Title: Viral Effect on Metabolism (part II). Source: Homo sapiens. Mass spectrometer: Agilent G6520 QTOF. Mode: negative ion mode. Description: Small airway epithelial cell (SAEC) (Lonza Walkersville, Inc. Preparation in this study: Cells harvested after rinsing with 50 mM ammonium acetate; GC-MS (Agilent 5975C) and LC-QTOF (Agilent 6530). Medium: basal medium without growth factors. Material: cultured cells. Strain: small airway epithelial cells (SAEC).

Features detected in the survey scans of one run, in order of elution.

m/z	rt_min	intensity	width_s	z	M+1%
258.932	16.34	1.6e3	5	-	-
308.942	16.34	1.4e3	15	-	-
204.967	16.36	1.1e3	10	-	-
132.998	16.37	1.5e3	14	-	-
258.925	16.39	1.7e3	11	-	-
583.348	16.39	1.4e3	28	-	-
130.995	16.39	1.1e3	19	-	-
365.235	16.46	1.5e3	11	-	-
409.279	16.46	1.2e3	66	-	-
192.903	16.47	1.3e3	100	-	-
450.311	16.49	1.9e3	39	-	-
474.282	16.49	1.5e3	81	-	-
626.042	16.49	1.5e3	12	-	-
156.954	16.49	1.4e3	12	-	-
610.056	16.49	1.3e3	11	-	-
489.277	16.52	2.0e3	14	-	-
180.998	16.56	1.1e3	7	-	-
599.378	16.57	2.3e3	398	-	-
432.266	16.57	1.8e3	52	-	-
461.294	16.59	1.7e3	7	-	-
460.306	16.59	1.1e3	31	-	-
271.010	16.61	1.5e3	27	-	-
192.906	16.62	1.1e3	6	-	-
463.288	16.64	2.0e3	21	-	-
487.279	16.66	1.5e3	33	-	-
448.271	16.67	1.6e3	43	-	-
156.949	16.67	1.5e3	21	-	-
531.273	16.71	1.9e3	30	-	-
583.341	16.71	1.4e3	11	-	-
196.929	16.71	1.2e3	15	-	-
234.911	16.72	1.3e3	6	-	-
134.928	16.72	1.2e3	14	-	-
565.321	16.72	1.2e3	47	-	-
78.960	16.74	2.4e3	15	-	-
291.032	16.74	1.8e3	15	-	-
118.952	16.74	1.5e3	12	-	-
181.011	16.76	2.3e3	5	-	-
176.982	16.76	1.3e3	41	-	-
280.985	16.76	1.2e3	24	-	-
297.203	16.77	1.3e3	22	-	-
409.279	16.77	1.2e3	22	-	-
635.126	16.79	1.8e3	12	-	-
96.970	16.79	1.1e3	26	-	-
317.058	16.84	3.1e3	10	-	-
671.082	16.84	2.4e3	13	1	33
655.107	16.84	2.1e3	13	-	-
237.092	16.84	1.6e3	64	-	-
255.024	16.84	1.4e3	22	-	-
133.001	16.84	1.3e3	15	-	-
611.364	16.84	1.2e3	6	-	-
583.351	16.86	1.5e3	9	-	-
474.279	16.86	1.3e3	14	-	-
253.215	16.86	1.2e3	29	-	-
445.289	16.94	1.2e3	28	-	-
285.045	17.01	3.9e3	53	-	-
176.930	17.01	1.2e3	26	-	-
445.294	17.04	1.3e3	7	-	-
362.049	17.06	2.6e3	12	-	-
417.269	17.06	1.4e3	67	-	-
418.251	17.06	1.4e3	36	-	-
176.980	17.06	1.1e3	7	-	-
271.019	17.07	1.5e3	41	-	-
336.897	17.07	1.2e3	52	3	91
499.273	17.07	1.1e3	9	-	-
255.028	17.11	1.6e3	9	-	-
261.127	17.11	1.2e3	8	-	-
249.019	17.12	3.5e3	88	-	-
271.025	17.12	1.5e3	8	-	-
263.037	17.14	1.8e3	23	-	-
445.286	17.16	1.2e3	25	-	-
515.281	17.21	1.2e3	101	-	-
174.059	17.22	2.3e3	96	-	-
202.054	17.22	1.9e3	66	-	-
297.202	17.22	1.8e3	31	-	-
624.406	17.22	1.5e3	220	-	-
490.291	17.22	1.2e3	14	-	-
275.104	17.26	1.6e3	6	-	-
365.230	17.27	2.1e3	46	-	-
229.044	17.27	1.5e3	11	-	-
261.071	17.29	1.8e3	14	-	-
132.998	17.29	1.6e3	66	-	-
229.047	17.29	1.4e3	10	-	-
269.042	17.29	1.4e3	17	-	-
186.994	17.31	1.7e3	13	-	-
292.892	17.31	1.3e3	29	-	-
475.299	17.34	1.7e3	271	-	-
418.250	17.34	1.2e3	19	-	-
436.282	17.34	1.1e3	65	-	-
253.068	17.36	1.6e3	9	-	-
303.084	17.37	2.2e3	11	-	-
423.279	17.41	1.6e3	41	-	-
176.931	17.41	1.2e3	56	-	-
430.247	17.42	1.1e3	78	-	-
275.105	17.44	1.5e3	21	-	-
533.259	17.44	1.2e3	31	-	-
419.271	17.46	1.6e3	17	-	-
286.071	17.47	3.0e3	11	-	-
389.267	17.47	1.2e3	27	-	-
304.170	17.49	1.6e3	160	-	-
583.347	17.49	1.5e3	44	-	-
255.029	17.49	1.3e3	8	-	-
220.066	17.49	1.2e3	54	-	-
490.296	17.49	1.2e3	11	-	-
435.285	17.51	3.4e3	421	-	-
326.060	17.51	2.2e3	11	-	-
460.306	17.51	1.3e3	42	-	-
342.033	17.51	1.2e3	12	-	-
409.279	17.51	1.2e3	28	-	-
205.053	17.52	1.5e3	27	-	-
499.282	17.52	1.2e3	8	-	-
473.281	17.54	3.5e3	302	-	-
365.232	17.54	1.9e3	50	-	-
291.101	17.54	1.4e3	61	-	-
186.992	17.56	1.3e3	11	-	-
325.019	17.56	1.1e3	15	-	-
263.038	17.57	2.0e3	42	-	-
418.246	17.57	1.2e3	11	-	-
176.981	17.59	1.4e3	101	-	-
409.278	17.61	1.3e3	31	-	-
445.283	17.62	1.5e3	8	-	-
487.280	17.64	2.1e3	72	-	-
448.270	17.64	1.9e3	131	-	-
514.297	17.64	1.3e3	21	-	-
180.997	17.64	1.2e3	11	-	-
417.270	17.66	1.3e3	80	-	-
220.065	17.66	1.2e3	77	-	-
337.236	17.66	1.1e3	20	-	-
297.201	17.67	1.4e3	6	-	-
271.027	17.69	1.6e3	6	-	-
474.282	17.69	1.6e3	63	-	-
608.383	17.69	1.5e3	208	-	-
418.254	17.69	1.3e3	6	-	-
423.276	17.71	1.8e3	29	-	-
312.977	17.71	1.3e3	6	-	-
196.995	17.72	1.9e3	74	-	-
275.105	17.72	1.4e3	48	-	-
404.230	17.72	1.3e3	9	-	-
463.292	17.74	1.8e3	10	-	-
255.025	17.74	1.6e3	42	-	-
297.003	17.74	1.3e3	13	-	-
325.022	17.74	1.2e3	8	-	-
391.250	17.76	1.9e3	160	-	-
249.023	17.77	3.4e3	55	1	24
444.069	17.77	1.4e3	11	-	-
337.232	17.77	1.2e3	10	-	-
196.036	17.82	2.1e3	10	-	-
301.013	17.82	1.8e3	13	-	-
248.029	17.82	1.8e3	7	-	-
431.111	17.82	1.4e3	13	-	-
228.975	17.82	1.4e3	6	-	-
219.020	17.84	2.4e3	11	-	-
213.000	17.84	1.8e3	12	-	-
134.036	17.84	1.6e3	12	-	-
204.034	17.84	1.6e3	9	-	-
199.043	17.84	1.3e3	11	-	-
780.027	17.84	1.2e3	152	-	-
417.094	17.84	1.1e3	11	-	-
294.995	17.86	1.6e3	8	-	-
179.032	17.86	1.3e3	8	-	-
180.992	17.86	1.2e3	20	-	-
192.067	17.87	1.5e3	26	-	-
129.020	17.87	1.4e3	11	-	-
90.019	17.87	1.3e3	9	-	-
291.100	17.89	1.3e3	13	-	-
180.996	17.89	1.2e3	24	-	-
742.068	17.91	3.0e3	10	1	32
179.029	17.91	1.6e3	13	-	-
272.001	17.92	2.8e3	13	-	-
116.072	17.96	1.4e3	137	-	-
271.081	17.97	1.3e3	28	-	-
436.283	17.97	1.2e3	79	-	-
625.399	17.97	1.1e3	54	-	-
622.990	17.99	2.0e3	11	1	23
300.002	17.99	1.3e3	6	-	-
638.964	18.01	2.8e3	11	-	-
196.993	18.04	2.0e3	18	-	-
241.216	18.09	1.2e3	83	-	-
253.070	18.11	2.0e3	91	-	-
375.179	18.11	1.7e3	111	-	-
460.309	18.11	1.2e3	28	-	-
445.284	18.12	1.4e3	14	-	-
206.967	18.14	1.6e3	13	-	-
533.259	18.14	1.2e3	18	-	-
129.020	18.16	3.5e3	9	-	-
432.265	18.16	1.9e3	93	-	-
463.287	18.19	2.3e3	116	-	-
85.030	18.19	1.2e3	8	-	-
487.281	18.22	1.9e3	94	-	-
364.237	18.24	2.2e3	312	-	-
255.024	18.24	1.4e3	20	-	-
583.346	18.26	1.5e3	43	-	-
271.081	18.26	1.3e3	29	-	-
375.181	18.26	1.3e3	10	-	-
430.248	18.26	1.1e3	41	-	-
255.027	18.27	1.6e3	15	-	-
359.201	18.29	1.5e3	110	-	-
391.247	18.29	1.5e3	12	-	-
477.331	18.29	1.4e3	100	-	-
263.037	18.31	1.8e3	109	-	-
205.053	18.31	1.5e3	58	-	-
449.290	18.34	3.8e3	233	-	-
132.998	18.34	1.6e3	128	-	-
419.270	18.34	1.3e3	24	-	-
365.229	18.36	2.4e3	23	-	-
565.321	18.36	1.4e3	111	1	50
391.251	18.41	2.1e3	40	-	-
431.271	18.41	1.2e3	30	-	-
365.234	18.42	1.7e3	9	-	-
336.898	18.42	1.4e3	41	3	72
418.251	18.44	1.3e3	22	-	-
276.222	18.46	2.5e3	361	-	-
209.071	18.47	1.9e3	17	-	-
255.024	18.47	1.5e3	91	-	-
583.344	18.49	1.6e3	163	-	-
445.288	18.49	1.2e3	66	-	-
474.278	18.51	1.3e3	37	-	-
419.272	18.52	1.7e3	12	-	-
275.103	18.52	1.5e3	7	-	-
591.335	18.56	1.6e3	85	-	-
476.335	18.59	3.5e3	449	-	-
156.951	18.59	2.0e3	31	-	-
499.277	18.62	1.2e3	104	-	-
424.976	18.64	1.8e3	11	-	-
419.267	18.64	1.3e3	10	-	-
624.406	18.69	1.3e3	105	-	-
485.962	18.71	2.7e3	12	-	-
463.020	18.71	1.9e3	11	-	-
503.997	18.72	2.8e3	12	1	30
346.055	18.74	3.1e3	12	-	-
469.984	18.74	2.5e3	12	1	16
158.925	18.74	1.4e3	11	-	-
235.181	18.74	1.4e3	169	-	-
440.037	18.76	2.5e3	11	-	-
525.972	18.76	1.3e3	12	-	-
325.017	18.77	1.7e3	12	-	-
186.982	18.77	1.4e3	8	-	-
307.077	18.77	1.2e3	27	-	-
197.035	18.82	1.1e3	15	-	-
419.275	18.84	1.4e3	8	-	-
474.281	18.84	1.3e3	40	-	-
375.178	18.86	1.6e3	38	-	-
624.409	18.86	1.4e3	6	-	-
253.022	18.87	3.9e3	8	-	-
275.108	18.87	1.2e3	14	-	-
418.246	18.87	1.1e3	13	-	-
389.266	18.87	1.1e3	61	-	-
270.879	18.89	1.3e3	32	-	-
134.972	18.92	1.4e3	85	-	-
249.024	18.96	3.1e3	94	-	-
609.353	18.96	1.9e3	209	-	-
186.985	18.96	1.4e3	10	-	-
365.229	18.97	2.0e3	34	-	-
391.251	18.99	1.7e3	92	-	-
489.277	19.01	2.1e3	75	-	-
271.079	19.01	1.6e3	47	-	-
291.101	19.01	1.5e3	45	-	-
490.296	19.01	1.3e3	5	-	-
419.271	19.01	1.1e3	12	-	-
423.276	19.04	1.9e3	143	-	-
375.182	19.06	1.3e3	12	-	-
365.231	19.09	2.1e3	46	-	-
463.282	19.09	1.8e3	23	-	-
404.231	19.09	1.4e3	144	-	-
461.288	19.11	2.4e3	312	-	-
234.923	19.11	1.3e3	10	-	-
297.202	19.12	1.7e3	154	-	-
600.375	19.14	1.1e3	58	-	-
450.314	19.16	2.5e3	325	-	-
271.026	19.16	1.9e3	81	1	24
186.981	19.16	1.4e3	7	-	-
310.900	19.17	1.2e3	18	-	-
205.054	19.19	1.4e3	104	-	-
176.981	19.19	1.2e3	15	-	-
352.856	19.21	1.2e3	21	-	-
419.272	19.21	1.2e3	12	-	-
254.021	19.24	1.2e3	25	-	-
216.051	19.26	3.3e3	9	-	-
380.002	19.27	2.7e3	10	-	-
368.999	19.27	2.7e3	11	-	-
364.025	19.27	2.4e3	7	-	-
172.061	19.27	2.2e3	8	-	-
409.278	19.27	1.4e3	86	-	-
284.041	19.29	1.3e3	10	-	-
490.300	19.29	1.1e3	35	-	-
463.292	19.31	2.0e3	14	-	-
325.020	19.31	1.7e3	122	-	-
376.943	19.34	3.7e3	11	-	-
227.201	19.34	2.0e3	298	-	-
1041.038	19.34	1.7e3	9	-	-
337.233	19.34	1.5e3	18	-	-
957.968	19.34	1.4e3	5	-	-
241.217	19.34	1.4e3	51	-	-
234.921	19.34	1.3e3	9	-	-
418.254	19.34	1.2e3	10	-	-
325.023	19.37	1.4e3	12	-	-
241.012	19.39	2.6e3	13	-	-
330.995	19.39	1.1e3	36	-	-
312.983	19.39	1.1e3	7	-	-
417.269	19.42	1.3e3	74	-	-
381.184	19.42	1.1e3	25	-	-
271.031	19.44	1.8e3	14	-	-
297.200	19.44	1.5e3	11	-	-
489.270	19.47	1.8e3	11	-	-
220.066	19.47	1.2e3	72	-	-
271.027	19.49	1.9e3	74	-	-
463.996	19.51	2.4e3	11	-	-
220.889	19.54	1.3e3	29	-	-
257.925	19.54	1.2e3	66	-	-
808.115	19.56	2.8e3	11	1	33
487.281	19.56	1.6e3	29	-	-
485.253	19.56	1.2e3	24	1	38
479.971	19.56	1.1e3	11	-	-
403.554	19.57	2.2e3	9	-	-
375.178	19.59	1.5e3	24	-	-
304.170	19.62	1.4e3	192	-	-
489.283	19.66	1.9e3	7	-	-
419.270	19.66	1.5e3	39	-	-
275.107	19.66	1.2e3	14	-	-
418.251	19.66	1.1e3	13	-	-
253.070	19.67	1.9e3	83	-	-
271.024	19.67	1.9e3	14	-	-
291.214	19.67	1.2e3	103	-	-
318.261	19.69	2.8e3	341	-	-
196.994	19.69	2.1e3	64	-	-
275.105	19.69	1.4e3	56	-	-
198.959	19.69	1.2e3	33	-	-
134.973	19.71	1.7e3	49	-	-
312.987	19.71	1.4e3	65	-	-
477.331	19.71	1.3e3	36	-	-
533.256	19.71	1.2e3	26	-	-
591.335	19.72	1.5e3	155	-	-
253.073	19.74	2.1e3	6	-	-
489.275	19.74	1.9e3	21	-	-
432.265	19.74	1.7e3	106	-	-
173.078	19.74	1.2e3	143	-	-
301.235	19.74	1.2e3	148	-	-
409.277	19.76	1.5e3	58	-	-
419.276	19.76	1.3e3	14	-	-
270.880	19.76	1.2e3	69	-	-
263.041	19.79	1.5e3	12	-	-
402.009	19.81	2.9e3	10	-	-
519.932	19.81	2.7e3	9	-	-
188.938	19.81	1.4e3	12	-	-
541.919	19.81	1.2e3	10	-	-
480.979	19.82	1.6e3	11	-	-
233.924	19.82	1.6e3	100	-	-
525.937	19.82	1.3e3	8	-	-
418.250	19.82	1.3e3	20	-	-
176.982	19.82	1.2e3	27	-	-
448.270	19.89	1.8e3	70	-	-
542.903	19.89	1.5e3	11	-	-
520.917	19.91	3.6e3	13	1	28
263.038	19.91	1.3e3	10	-	-
766.080	19.92	1.6e3	10	-	-
526.921	19.94	2.0e3	15	-	-
505.458	19.94	1.7e3	13	-	-
371.537	19.97	3.4e3	10	2	43
208.935	19.97	1.6e3	10	-	-
760.195	19.99	2.0e3	31	1	41
396.862	19.99	1.1e3	34	-	-
195.034	20.01	1.3e3	30	-	-
528.459	20.02	1.1e3	26	-	-
392.903	20.06	2.9e3	32	-	-
588.974	20.06	1.5e3	28	-	-
625.939	20.07	1.4e3	26	-	-
581.898	20.07	1.4e3	34	-	-
475.296	20.07	1.3e3	21	-	-
546.945	20.07	1.2e3	32	-	-
158.925	20.09	3.3e3	41	-	-
645.924	20.09	1.9e3	32	1	36
535.952	20.09	1.6e3	25	-	-
461.285	20.09	1.5e3	10	-	-
346.055	20.11	3.6e3	32	-	-
427.023	20.11	2.8e3	38	1	26
297.198	20.12	1.6e3	8	-	-
528.464	20.12	1.2e3	20	-	-
408.010	20.14	2.6e3	37	1	19
567.925	20.16	1.1e3	32	-	-
551.941	20.16	1.1e3	30	-	-
176.978	20.21	1.2e3	22	-	-
547.943	20.22	2.4e3	34	-	-
623.943	20.22	2.3e3	29	-	-
521.002	20.22	1.6e3	37	-	-
311.469	20.24	1.5e3	26	-	-
932.285	20.24	1.4e3	36	-	-
516.020	20.24	1.4e3	36	-	-
566.932	20.24	1.3e3	35	-	-
310.903	20.24	1.2e3	7	-	-
448.000	20.26	3.1e3	36	-	-
589.970	20.26	1.1e3	28	-	-
608.378	20.26	1.1e3	28	-	-
661.902	20.29	1.3e3	31	-	-
489.279	20.37	1.4e3	26	-	-
237.091	20.39	1.2e3	53	-	-
307.077	20.39	1.1e3	86	-	-
195.033	20.41	1.2e3	13	-	-
338.988	20.42	1.3e3	5	-	-
263.037	20.51	1.7e3	20	-	-
176.980	20.56	1.4e3	39	-	-
297.202	20.59	1.5e3	59	-	-
